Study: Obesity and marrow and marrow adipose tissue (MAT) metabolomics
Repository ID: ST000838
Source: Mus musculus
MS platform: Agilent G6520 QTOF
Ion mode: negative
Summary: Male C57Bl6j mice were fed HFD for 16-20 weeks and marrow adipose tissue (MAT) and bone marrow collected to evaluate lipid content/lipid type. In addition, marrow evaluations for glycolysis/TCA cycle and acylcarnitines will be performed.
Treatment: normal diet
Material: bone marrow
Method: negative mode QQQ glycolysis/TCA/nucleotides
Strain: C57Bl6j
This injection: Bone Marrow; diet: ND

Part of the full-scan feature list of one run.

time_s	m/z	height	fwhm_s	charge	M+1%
935	323.080	1.4e3	14	-	-
936	485.054	4.7e3	15	-	-
936	376.947	4.6e3	17	-	-
936	222.016	3.6e3	20	-	-
936	676.939	3.5e3	11	-	-
936	450.879	1.9e3	6	-	-
936	235.927	1.9e3	26	-	-
936	434.909	1.5e3	14	-	-
936	468.845	1.5e3	6	-	-
936	686.010	1.3e3	14	-	-
936	664.028	1.3e3	12	-	-
936	631.846	1.3e3	12	-	-
936	519.946	1.2e3	13	-	-
936	593.878	1.1e3	15	-	-
937	217.988	4.7e3	16	-	-
937	660.966	4.5e3	11	1	14
937	199.968	3.7e3	21	-	-
937	394.915	3.4e3	15	-	-
937	161.995	3.4e3	21	-	-
937	557.918	2.5e3	13	-	-
937	839.941	2.2e3	10	-	-
937	644.991	2.1e3	11	-	-
937	275.944	2.0e3	23	-	-
937	295.890	1.8e3	19	-	-
937	698.922	1.2e3	10	-	-
937	400.989	1.2e3	18	-	-
937	823.968	1.2e3	10	-	-
937	630.305	1.2e3	12	2	49
937	678.940	1.0e3	12	-	-
938	638.983	3.8e3	10	-	-
938	257.939	3.5e3	66	-	-
938	378.939	3.4e3	14	-	-
938	623.010	2.9e3	9	-	-
938	466.016	2.2e3	12	-	-
938	499.965	2.1e3	12	-	-
938	539.949	1.5e3	15	-	-
938	541.943	1.3e3	14	-	-
938	340.996	1.3e3	14	-	-
938	734.897	1.2e3	10	-	-
938	817.951	1.1e3	9	-	-
939	444.034	4.4e3	11	-	-
939	555.923	3.3e3	13	-	-
939	571.897	2.3e3	14	-	-
939	142.018	1.9e3	15	-	-
939	295.966	1.8e3	12	-	-
939	436.902	1.7e3	17	-	-
939	414.904	1.2e3	15	-	-
939	541.948	1.2e3	10	-	-
939	855.912	1.1e3	8	-	-
939	736.892	1.1e3	11	-	-
939	362.959	1.1e3	11	-	-
940	237.990	3.6e3	20	-	-
940	173.007	2.2e3	110	-	-
940	450.876	1.7e3	13	-	-
940	723.311	1.1e3	8	-	-
940	801.985	1.1e3	8	-	-
941	215.942	4.7e3	22	-	-
941	452.873	2.0e3	20	-	-
941	295.963	1.6e3	17	-	-
941	259.965	1.5e3	12	-	-
941	241.962	1.5e3	12	-	-
941	299.910	1.3e3	20	-	-
941	416.961	1.1e3	14	-	-
942	315.890	1.4e3	19	-	-
942	360.973	1.3e3	17	-	-
942	466.854	1.3e3	20	-	-
942	331.875	1.1e3	6	-	-
943	235.929	1.6e3	13	-	-
943	309.101	1.5e3	11	-	-
944	251.901	1.5e3	24	-	-
945	468.848	1.4e3	17	-	-
946	333.905	1.2e3	18	-	-
947	436.896	1.2e3	7	-	-
947	529.289	1.1e3	42	-	-
949	309.861	1.4e3	30	-	-
950	603.296	1.4e3	34	-	-
952	862.340	1.7e3	11	1	52
952	154.916	1.7e3	12	-	-
952	154.944	1.5e3	10	-	-
952	846.369	1.4e3	12	1	49
953	846.360	1.2e3	13	1	56
954	491.731	2.9e3	10	2	60
954	984.470	1.4e3	10	-	-
955	854.393	3.2e3	10	1	55
957	628.298	1.3e3	12	-	-
958	714.334	1.4e3	10	-	-
959	132.944	1.1e3	49	-	-
962	608.773	2.1e3	9	2	65
962	294.822	1.7e3	31	-	-
962	842.393	1.3e3	11	1	45
963	220.888	3.3e3	67	-	-
963	643.300	2.1e3	9	1	34
965	576.242	1.1e3	10	1	47
966	921.470	1.4e3	11	2	94
969	195.811	1.7e3	58	-	-
969	602.287	1.1e3	14	-	-
970	615.267	1.9e3	8	1	41
970	502.244	1.5e3	9	-	-
970	907.454	1.3e3	12	2	88
971	325.022	1.4e3	22	-	-
